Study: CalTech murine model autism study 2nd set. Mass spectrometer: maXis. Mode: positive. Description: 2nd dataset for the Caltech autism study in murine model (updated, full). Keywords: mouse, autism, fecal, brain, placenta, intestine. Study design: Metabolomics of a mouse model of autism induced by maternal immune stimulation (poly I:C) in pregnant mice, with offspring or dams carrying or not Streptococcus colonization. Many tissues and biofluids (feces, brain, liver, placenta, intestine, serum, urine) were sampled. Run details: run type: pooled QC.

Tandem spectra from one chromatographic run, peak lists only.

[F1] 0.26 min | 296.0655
mz,intensity
104.1065,20
135.9777,7
150.0153,8
160.8381,13
169.9850,8
175.0001,6
194.9010,6
236.9935,23
296.0634,100

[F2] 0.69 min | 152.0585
mz,intensity
97.0653,4
106.9639,5
114.1334,3
128.0471,4
135.0318,9
136.0257,4
145.9463,7
152.0600,100

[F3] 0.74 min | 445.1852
mz,intensity
98.9125,7
123.0438,10
137.0464,100
138.0502,8
152.0603,17
153.0352,8
159.0304,7
160.0752,44
166.0065,7
177.1045,24
217.0923,8
229.0443,11
230.0761,9
237.0920,7
265.0088,8
269.0871,20
289.0664,9
443.1418,12

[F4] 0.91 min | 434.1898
mz,intensity
112.0545,9
112.9988,10
115.0389,15
123.0520,7
125.1072,7
141.1023,8
144.0108,10
151.0839,9
159.0471,7
169.0981,14
191.0312,11
246.1317,11
267.1853,7
307.0015,8
322.1528,10
409.9682,7
432.1400,11
434.1890,100

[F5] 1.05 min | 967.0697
mz,intensity
136.0579,6
163.0431,7
244.0786,4
291.9374,5
321.0754,5
340.9218,5
366.1483,5
461.3024,5
672.3997,7
715.3943,5
744.2188,5
789.9781,11
790.9966,4
821.9990,7
921.6497,5
922.0155,100
923.0049,24
928.0391,6

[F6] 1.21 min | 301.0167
mz,intensity
164.9794,7
184.0773,7
185.0845,30
186.0906,29
186.9248,7
192.1804,9
204.0322,14
211.0851,7
219.0486,9
221.0314,8
221.0612,100
229.1117,9
236.0226,7
240.9306,9
265.1591,11
281.2591,10
299.0885,7
301.0165,48

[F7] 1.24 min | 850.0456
mz,intensity
236.9554,8
319.9222,11
386.6950,9
431.9463,10
457.5521,9
471.0379,10
581.4353,8
583.9724,11
586.4852,13
624.9095,14
675.9813,16
696.0303,8
698.4472,10
789.1346,8
807.9085,9
808.0013,100
809.0003,14
850.0361,45

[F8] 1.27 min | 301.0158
mz,intensity
108.0622,7
109.0728,8
183.0279,8
184.0723,7
185.0838,16
186.0912,48
192.1264,10
204.0399,15
206.0084,7
219.0342,11
221.0622,100
223.0614,49
230.0699,10
231.0150,10
242.0896,8
257.0114,8
291.0809,12
301.0168,31

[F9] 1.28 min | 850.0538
mz,intensity
183.9599,9
249.9036,13
319.9305,8
360.9151,8
368.9790,7
547.6324,8
571.9706,7
660.0621,7
676.9786,9
694.9562,7
699.8655,7
713.9360,7
722.4623,10
807.8991,11
808.0026,100
808.9882,11
809.0785,10
850.0495,41

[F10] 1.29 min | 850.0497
mz,intensity
219.8017,8
386.1834,12
420.2460,8
460.3958,19
518.3915,10
554.4313,11
595.4108,11
635.7743,10
656.0041,9
675.9772,40
690.8134,11
695.9901,13
697.9066,11
807.6588,13
807.9917,100
809.0068,39
836.9338,10
850.0572,34

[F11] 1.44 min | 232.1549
mz,intensity
85.0303,63
86.0970,6
87.0356,8
106.0324,6
144.1038,7
144.9571,5
164.9882,6
172.0579,6
173.0849,30
190.9680,6
196.9173,6
203.0158,10
204.0256,9
209.9820,5
214.0484,8
221.0017,5
221.0315,5
232.1570,100

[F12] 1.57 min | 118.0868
mz,intensity
98.9199,15
118.0864,100

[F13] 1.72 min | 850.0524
mz,intensity
212.0196,10
288.0384,11
543.9779,13
587.0084,14
651.4654,12
672.9977,10
675.9822,17
676.9923,22
678.9529,10
685.7905,11
743.4689,11
751.3776,10
807.7700,10
808.0055,100
808.9959,31
810.0043,11
846.0716,10
850.0507,54

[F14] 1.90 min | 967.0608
mz,intensity
135.0049,5
196.9429,5
210.9211,5
231.0084,5
414.1768,5
430.0184,5
442.9821,5
453.9359,5
572.0320,7
673.4368,5
705.2831,5
766.0741,6
910.1193,6
921.8422,5
922.0128,100
922.9161,12
923.0082,23
923.4868,5

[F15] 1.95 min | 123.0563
mz,intensity
88.0239,28
123.0561,100

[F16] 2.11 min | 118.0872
mz,intensity
99.0451,8
118.0866,100

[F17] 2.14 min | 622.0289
mz,intensity
186.9695,2
202.9690,3
211.9324,3
223.0495,2
243.9454,3
247.9242,4
269.9338,3
290.9239,4
393.9712,5
415.9784,2
423.9718,2
478.0019,3
492.0464,2
540.0038,10
556.4798,2
565.9713,2
602.0417,2
622.0300,100

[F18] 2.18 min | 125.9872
mz,intensity
84.9614,100
87.5484,6
112.5263,18
114.3751,5
115.0280,14

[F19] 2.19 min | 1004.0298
mz,intensity
345.9820,12
357.9338,12
399.7361,8
452.7715,14
502.9590,13
518.3111,8
560.1069,9
649.2851,11
669.9578,10
697.3855,15
698.4988,9
705.4535,8
788.9962,10
825.0598,9
841.0602,10
944.0002,100
944.9909,30
945.9932,9

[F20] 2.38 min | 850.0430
mz,intensity
135.0045,9
140.0664,12
175.9913,8
227.9296,8
243.8323,12
245.9447,9
313.0114,10
356.0026,15
451.9621,12
641.8591,8
656.5203,10
691.0637,11
716.4357,9
808.0023,100
809.0018,30
822.6903,14
825.2650,9
850.0446,30

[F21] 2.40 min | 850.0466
mz,intensity
327.9771,9
339.9402,6
378.6808,9
442.3529,6
448.9462,6
472.9518,7
524.9245,12
543.7439,8
634.0465,6
643.8997,8
655.9016,8
675.9709,8
699.7983,6
807.9958,100
808.1066,7
809.0059,14
810.0429,9
850.0525,22

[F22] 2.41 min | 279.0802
mz,intensity
86.0097,5
132.0121,100
133.0137,7
134.0601,13
137.1370,6
146.0280,13
146.9939,5
147.0482,7
148.0769,48
173.0285,7
174.0779,12
175.0946,4
180.9688,6
188.0638,4
190.0307,39
192.0461,12
204.9479,4
277.1724,4

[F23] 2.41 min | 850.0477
mz,intensity
194.0039,10
205.0696,14
267.9999,12
271.9288,9
340.9185,20
345.9453,9
349.1456,12
360.9214,11
489.3512,11
556.2761,10
651.2100,11
669.4588,9
676.0231,12
692.6078,11
720.5339,9
807.9960,100
809.0015,37
850.0361,29

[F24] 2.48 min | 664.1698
mz,intensity
185.0922,11
204.0386,10
231.0441,21
243.0203,15
243.1251,10
293.0950,10
334.0896,9
379.1035,20
437.1465,25
438.1641,11
446.5133,11
532.9757,10
547.7727,10
566.1928,53
567.2102,17
570.9624,10
622.0344,11
664.1692,100

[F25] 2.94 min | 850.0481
mz,intensity
173.0139,7
188.9574,9
232.0502,7
246.9070,6
247.9118,6
281.1346,7
319.8753,6
496.5140,7
636.8769,7
646.8212,7
675.9766,7
710.5388,6
742.8508,8
807.8594,8
808.0012,100
808.9969,10
810.0021,7
850.0439,20

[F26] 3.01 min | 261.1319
mz,intensity
112.0900,77
134.0678,77
159.0919,87
177.0797,67
183.0225,57
188.0668,67
194.9421,83
205.9692,100
220.0287,63
225.0241,67
258.0602,80

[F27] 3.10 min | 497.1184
mz,intensity
85.0421,5
118.8767,5
130.0342,6
136.0618,100
137.0594,15
177.0372,11
181.0585,5
184.0974,12
231.0388,5
261.1247,12
293.1028,9
325.1140,7
335.0773,6
348.0687,29
373.0847,6
428.0343,62
437.1487,8
497.1155,71

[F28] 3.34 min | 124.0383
mz,intensity
82.0311,100
84.9593,67
96.0431,79
121.9990,29

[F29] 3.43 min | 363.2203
mz,intensity
75.0418,11
84.0811,19
86.0583,12
86.0973,28
110.0700,15
114.0574,29
129.1016,33
130.0837,14
136.0784,12
201.1267,23
230.1532,21
260.1978,12
267.1288,16
285.1588,12
291.1002,12
341.2092,11
356.0288,15
363.2171,100

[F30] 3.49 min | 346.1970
mz,intensity
86.0981,58
120.0802,54
124.0461,47
129.1049,41
138.0905,36
157.1326,33
165.1039,33
201.0773,48
206.0749,39
229.1190,52
233.0498,33
242.1634,32
248.9939,36
327.2013,100
328.1989,39
342.1729,59
344.0957,43
344.2151,55

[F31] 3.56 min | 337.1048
mz,intensity
116.0755,12
120.0798,11
131.0041,14
132.1037,14
143.0809,11
165.0062,11
175.0414,10
184.0883,15
204.0309,13
219.1293,10
223.0544,10
229.9525,14
241.0724,13
280.9896,11
303.8652,11
320.1781,11
327.2141,11
337.1039,100

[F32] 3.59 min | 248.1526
mz,intensity
86.9781,13
112.1115,14
113.0746,24
133.0856,13
155.1173,43
203.8254,14
209.0703,14
212.1717,20
217.0525,21
225.0894,68
226.0628,61
226.0954,30
226.9819,12
227.1462,22
229.2077,50
240.1440,25
243.0935,14
248.1519,100

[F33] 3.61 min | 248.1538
mz,intensity
79.0212,13
98.9759,12
132.1055,12
144.1035,15
146.9970,13
155.1220,19
156.1246,15
163.1141,13
178.0832,17
195.0443,21
196.0585,18
210.0722,13
224.0220,17
225.0891,74
226.0634,94
228.1507,14
237.0860,13
248.1550,100

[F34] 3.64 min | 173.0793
mz,intensity
84.9614,7
88.0149,7
102.9734,6
122.0196,13
125.0558,10
132.0028,9
133.0029,9
137.0303,9
145.0485,6
150.0152,31
168.0217,9
173.0800,100

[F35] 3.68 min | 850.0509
mz,intensity
180.0997,14
200.1073,17
204.0948,12
263.1030,20
387.1570,12
446.5140,12
499.4518,11
523.9708,11
540.8937,16
563.9667,29
611.1108,11
675.9776,13
737.7677,13
808.0024,100
808.9958,47
840.3758,12
846.0849,12
850.0475,39

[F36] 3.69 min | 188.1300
mz,intensity
109.0382,5
125.0982,15
131.0851,5
141.9578,7
142.1221,14
145.9526,4
152.1038,7
152.9908,6
153.0916,6
159.0304,6
160.9740,4
163.1162,6
170.0674,5
170.1185,100
171.1197,11
172.0106,4
181.9537,14
188.1273,20

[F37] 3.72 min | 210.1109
mz,intensity
112.0315,11
121.0996,8
137.0638,8
149.0988,8
152.0622,5
170.9695,8
186.9354,7
191.1110,9
194.1156,6
210.1117,100

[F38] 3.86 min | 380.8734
mz,intensity
75.0469,17
84.0800,39
104.0547,83
129.1027,100
151.1307,18
173.0892,19
184.1107,19
209.1336,19
219.1175,20
240.1241,21
256.1383,19
310.1385,19
335.1658,21
353.9841,18
373.8724,20
374.0524,21
376.8896,26
378.0394,19

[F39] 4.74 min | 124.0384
mz,intensity
79.0411,23
88.9717,13
96.0506,21
113.8644,20
113.9674,21
120.9990,29
124.0390,100

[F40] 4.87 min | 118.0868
mz,intensity
97.0081,8
118.0869,100

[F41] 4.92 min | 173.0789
mz,intensity
83.0885,7
84.9622,10
112.9589,9
127.1184,9
132.0047,9
149.9438,10
150.0149,100
155.0848,12
168.0159,9
173.0790,30

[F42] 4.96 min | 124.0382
mz,intensity
78.0351,29
80.0536,10
82.9864,12
95.0859,15
124.0405,100

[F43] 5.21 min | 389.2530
mz,intensity
147.0649,5
155.0634,6
185.1072,4
217.9668,6
220.9641,4
231.0414,4
252.1748,4
253.2017,6
263.0183,4
264.1962,4
292.1131,4
314.2182,6
344.0177,5
351.1557,5
353.2401,7
361.1411,5
375.2191,11
389.2532,100

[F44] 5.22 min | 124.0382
mz,intensity
108.0093,14
120.9814,14
124.0408,100

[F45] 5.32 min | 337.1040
mz,intensity
120.0841,13
145.0053,10
147.0474,10
149.1353,10
180.0007,12
180.9987,12
185.0426,12
208.8944,11
214.8054,12
217.0994,14
287.9094,10
296.0604,13
312.1883,10
313.1391,10
316.3497,14
318.2086,18
322.9709,10
337.1090,100

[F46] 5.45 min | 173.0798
mz,intensity
74.9761,10
85.1177,9
115.0389,11
122.0228,22
126.9551,10
131.9194,6
131.9424,6
132.0065,34
133.0669,12
136.9331,12
148.0713,15
150.0163,100
155.0664,13
167.0056,12
173.0790,56

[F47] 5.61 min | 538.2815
mz,intensity
148.0031,37
166.0194,6
197.1324,7
359.2460,8
377.2499,11
395.2575,10
413.2737,11
462.2736,9
484.2480,17
485.2492,11
498.4988,11
499.3020,8
502.2564,14
503.2622,7
507.5033,15
520.2652,24
536.2426,9
538.2799,100

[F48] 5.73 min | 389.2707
mz,intensity
93.0558,12
155.0900,14
159.1164,12
208.1372,12
215.1831,14
241.1933,15
252.1918,20
257.1912,12
275.1986,13
281.0498,18
288.1867,13
335.2231,15
353.2596,35
364.3994,14
371.2595,34
372.2611,13
387.3298,13
389.2750,100

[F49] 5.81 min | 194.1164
mz,intensity
112.9744,8
128.9864,10
133.0880,10
135.0043,9
135.0467,17
144.0303,16
148.0249,8
167.2100,15
168.0249,10
170.9752,8
172.9521,14
173.0198,10
175.1255,10
177.1017,12
186.0788,22
186.1090,12
191.0501,12
194.1180,100

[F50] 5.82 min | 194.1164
mz,intensity
74.9585,9
81.0694,12
89.0611,21
133.0949,9
135.0458,10
136.0473,11
149.0120,9
149.1402,9
157.0773,11
164.9815,8
165.0039,12
167.0275,6
171.0250,11
176.0982,9
182.9842,11
185.1054,15
189.0408,14
194.1184,100

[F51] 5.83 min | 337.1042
mz,intensity
117.9970,12
127.0909,13
145.1077,12
159.0761,10
183.0807,13
191.0585,13
215.0215,12
227.9898,11
233.0347,13
241.9425,13
242.9500,12
265.0766,10
286.0273,18
292.2787,10
294.1931,13
311.0570,10
335.2184,21
337.1029,100

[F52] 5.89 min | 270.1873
mz,intensity
146.0977,9
155.0027,5
160.1112,7
161.1217,10
176.1456,100
176.9307,6
176.9997,5
177.1447,10
195.0159,4
213.1032,4
224.1313,5
226.0638,7
246.9827,4
248.0728,6
248.9361,5
251.1100,7
262.1349,4
270.1893,57

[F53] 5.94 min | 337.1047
mz,intensity
85.0670,18
137.0569,14
160.1216,15
168.0945,16
181.0912,15
189.0233,17
219.1352,18
226.0797,18
245.1729,17
251.0401,14
257.1064,15
284.1568,16
313.0009,13
321.2453,14
327.1812,27
335.0388,13
335.2103,17
337.1055,100

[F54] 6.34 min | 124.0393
mz,intensity
80.0501,57
124.0411,100

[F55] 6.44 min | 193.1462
mz,intensity
80.8925,6
82.0647,35
83.0745,100
84.0785,26
97.0893,5
110.0952,6
112.0278,7
129.0200,5
130.9949,6
135.0461,9
138.0647,12
138.1310,14
139.1117,6
139.1284,6
160.0878,5
162.0851,8
166.0158,6
172.0436,6

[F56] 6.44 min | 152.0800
mz,intensity
92.0552,23
108.0415,19
124.0094,33
129.0549,14
133.0650,16
141.0666,28
150.0766,23
152.0784,100

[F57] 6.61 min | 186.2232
mz,intensity
119.9751,11
143.9971,8
161.0294,5
161.9783,12
163.0049,8
163.1192,13
167.0266,14
174.9827,7
181.1312,16
186.2226,100

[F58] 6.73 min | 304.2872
mz,intensity
88.0749,7
89.0579,4
99.0797,4
109.1034,4
120.0701,5
122.0795,16
146.0667,7
171.1051,5
180.1032,6
181.0304,5
183.1080,4
256.2681,10
266.1354,5
268.2137,9
269.9228,5
277.9002,4
294.7522,5
304.2856,100

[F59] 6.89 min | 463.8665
mz,intensity
184.0722,11
196.1304,12
209.1305,18
253.1852,13
295.2349,12
394.3172,13
409.8313,100
410.1511,19
410.3317,52
410.8374,17
412.3156,21
418.8356,86
419.3456,30
419.8412,19
427.8401,83
428.3399,59
428.8475,18
436.8511,54

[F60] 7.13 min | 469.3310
mz,intensity
95.0852,15
140.0692,12
159.1171,23
173.1317,16
175.1483,14
184.0728,24
187.1512,18
189.1648,17
192.1892,11
203.1842,23
233.1491,11
323.2867,12
343.1820,11
365.0849,11
421.7113,14
423.3404,18
466.6968,10
469.3292,100

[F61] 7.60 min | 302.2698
mz,intensity
88.0408,13
88.0770,37
90.0356,8
106.0859,45
148.0072,15
160.1363,9
173.1164,9
188.0340,9
191.1073,9
241.2252,9
241.9408,10
262.7586,10
282.2787,16
283.2785,14
284.2518,10
291.1781,10
300.3265,10
302.2723,100

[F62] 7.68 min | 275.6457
mz,intensity
104.1058,31
107.0891,26
112.9946,26
121.0977,41
134.1009,31
154.1298,35
184.0753,88
196.9312,44
203.9140,33
237.2216,38
237.9945,59
240.1007,100
243.9214,30
247.2074,45
256.0038,82
257.7134,40
265.8515,32
270.9632,38

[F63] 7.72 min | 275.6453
mz,intensity
85.0595,31
95.0879,34
154.9457,29
158.0431,38
163.0414,32
167.0448,42
181.0317,28
184.0774,100
196.0426,30
199.9308,35
228.9789,34
237.2193,37
240.1033,59
247.2523,39
256.0063,90
263.1150,30
266.1307,39
267.1494,39

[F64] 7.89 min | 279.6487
mz,intensity
117.0591,18
136.0908,18
136.9324,73
137.1134,24
149.0228,34
154.9427,100
172.9551,64
184.0724,25
190.9617,46
191.1140,20
192.9676,18
228.9806,49
240.0988,20
243.0911,19
246.9899,21
258.8052,18
260.2103,18
270.2361,21

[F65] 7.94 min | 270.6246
mz,intensity
101.0626,29
118.9207,29
123.1184,27
125.0005,24
136.9328,100
154.9420,55
163.9920,42
167.1519,39
172.9530,53
174.9901,34
182.9985,36
190.9617,44
216.9700,36
216.9902,48
226.1116,27
227.1264,26
228.9856,45
232.9494,27

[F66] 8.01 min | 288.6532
mz,intensity
118.9237,70
136.9308,55
154.9426,91
172.9539,100
184.0750,47
190.9656,90
198.9715,49
208.9742,39
210.9761,58
228.9874,90
230.7796,32
240.1038,45
246.9914,62
247.1311,39
256.1361,59
265.1402,34
274.0054,34
287.1349,33

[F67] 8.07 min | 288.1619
mz,intensity
104.1081,11
118.9222,12
124.9983,24
154.9379,7
180.9595,10
181.0275,13
184.0744,100
185.0749,10
190.9666,7
198.9712,10
216.9774,13
240.0989,71
241.1104,7
258.0412,9
268.1541,8
276.8796,7
277.1548,47
286.1634,25

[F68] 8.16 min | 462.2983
mz,intensity
107.0771,4
133.1062,4
148.0392,4
173.0199,5
203.1091,4
218.2153,5
222.1527,4
290.2827,16
308.3087,4
359.0327,4
443.3595,4
444.2853,9
448.7089,4
455.0534,4
455.2576,6
459.3144,6
460.2809,8
462.2961,100

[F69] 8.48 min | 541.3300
mz,intensity
86.0968,12
104.1085,64
146.9824,16
184.0750,7
339.2874,15
340.2972,6
475.2109,4
485.2101,7
485.2655,100
486.2689,17
504.3424,7
522.3512,4
541.3286,63

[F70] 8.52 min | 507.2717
mz,intensity
104.1085,15
176.9925,11
184.0736,86
195.0042,32
313.2756,21
327.2915,12
365.3057,10
504.2646,5
507.2707,100

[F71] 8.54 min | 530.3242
mz,intensity
104.1059,9
184.0780,9
203.1780,10
234.9942,9
313.2710,9
358.3174,13
363.2891,14
389.3079,48
437.2067,14
463.2082,12
473.3385,9
512.3167,21
522.3612,13
527.3114,16
527.3767,25
527.8154,11
528.3359,19
530.3226,100

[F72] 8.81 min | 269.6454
mz,intensity
135.1218,18
136.9307,14
143.0078,15
154.9433,27
172.1398,16
172.9549,19
174.9499,15
200.1407,18
213.1462,15
213.9579,17
226.2536,20
228.2155,16
233.1595,15
242.1884,23
244.2646,100
251.8739,25
254.2455,29
268.1166,18

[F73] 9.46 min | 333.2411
mz,intensity
85.1054,12
123.1120,10
149.0618,20
151.0880,12
158.0405,12
184.9175,12
202.0546,11
264.9575,12
284.8560,14
292.8949,11
298.1565,14
300.2107,12
311.8990,12
323.1342,15
324.1548,12
327.0262,12
331.2984,23
333.2407,100

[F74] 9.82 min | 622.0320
mz,intensity
133.0775,5
186.9638,4
211.0387,5
240.2375,4
245.9346,4
247.9285,5
258.0450,5
353.1591,6
375.9410,5
393.9625,5
411.9864,6
426.9470,4
477.9807,4
540.0067,10
552.1582,5
557.0516,4
579.1851,5
622.0295,100
